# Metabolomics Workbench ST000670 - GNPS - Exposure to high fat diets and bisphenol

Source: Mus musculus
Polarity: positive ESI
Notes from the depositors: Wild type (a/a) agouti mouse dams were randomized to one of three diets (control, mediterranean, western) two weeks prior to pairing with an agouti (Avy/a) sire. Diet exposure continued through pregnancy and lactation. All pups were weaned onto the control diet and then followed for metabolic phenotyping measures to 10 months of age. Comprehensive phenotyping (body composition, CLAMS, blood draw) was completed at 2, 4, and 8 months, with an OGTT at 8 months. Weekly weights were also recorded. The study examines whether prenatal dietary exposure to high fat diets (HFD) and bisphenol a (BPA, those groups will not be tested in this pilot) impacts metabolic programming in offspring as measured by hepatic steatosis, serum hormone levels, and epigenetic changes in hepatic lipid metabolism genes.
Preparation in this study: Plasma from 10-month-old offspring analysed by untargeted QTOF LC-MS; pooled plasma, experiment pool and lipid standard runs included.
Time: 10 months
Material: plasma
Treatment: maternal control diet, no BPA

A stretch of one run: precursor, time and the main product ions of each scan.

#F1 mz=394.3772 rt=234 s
59.0624|100 149.0230|18 150.0264|19 151.0282|23 152.0324|10 169.0384|6 195.1212|17 381.2958|33 381.3815|31 394.3776|27

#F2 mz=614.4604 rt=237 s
133.0638|5 177.0902|43 415.2295|8 496.1612|1 507.0637|1 555.1701|6 555.3410|2 597.1074|1 612.4896|1 614.4595|100

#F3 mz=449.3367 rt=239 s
59.0626|30 301.1409|5 312.3233|2 413.2637|100 431.2849|1 449.3366|12

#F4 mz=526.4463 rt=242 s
88.1124|79 184.0668|4 327.2007|8 461.3099|4 484.1329|7 484.3077|6 484.3496|16 484.3947|80 509.4070|5 526.4429|100

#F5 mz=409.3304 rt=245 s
71.0876|4 113.1326|2 149.0226|100 150.0260|45 167.0337|14 168.0366|7 279.1576|6 280.1608|7 392.2863|48 409.3286|28

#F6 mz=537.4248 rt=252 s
59.0615|36 299.0582|12 300.0611|19 390.0365|15 399.3370|17 416.2767|14 416.3197|19 416.3698|55 451.3043|23 537.4244|100

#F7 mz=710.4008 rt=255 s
133.0640|7 237.1634|7 279.2306|29 541.4611|14 559.4680|100 576.3347|7 576.4938|50 650.1365|16 665.3438|18 710.4030|32

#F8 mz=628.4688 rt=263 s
177.0901|11 184.0725|8 334.2396|5 352.2492|5 374.2321|3 569.3552|20 588.4502|15 606.4473|100 610.4451|5 611.4338|7

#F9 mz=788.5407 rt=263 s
184.0728|14 306.2778|2 313.2368|2 513.3410|2 569.3545|5 606.4515|2 611.4236|2 628.4445|29 770.5389|2 788.5411|100

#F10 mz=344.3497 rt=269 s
233.0350|1 251.0519|2 303.3044|3 305.3086|3 321.3152|5 323.3214|5 327.0761|15 338.3401|30 340.3464|24 344.3488|100

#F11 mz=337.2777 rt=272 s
109.1013|3 125.1274|3 135.1165|4 137.1326|3 149.1312|3 165.1627|3 282.2753|2 303.3047|15 321.2196|3 321.3142|100

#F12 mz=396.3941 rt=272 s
59.0627|32 135.1158|2 177.1634|2 254.2492|2 265.2509|2 296.3325|3 303.3040|11 321.3148|19 338.3410|100 396.3938|7
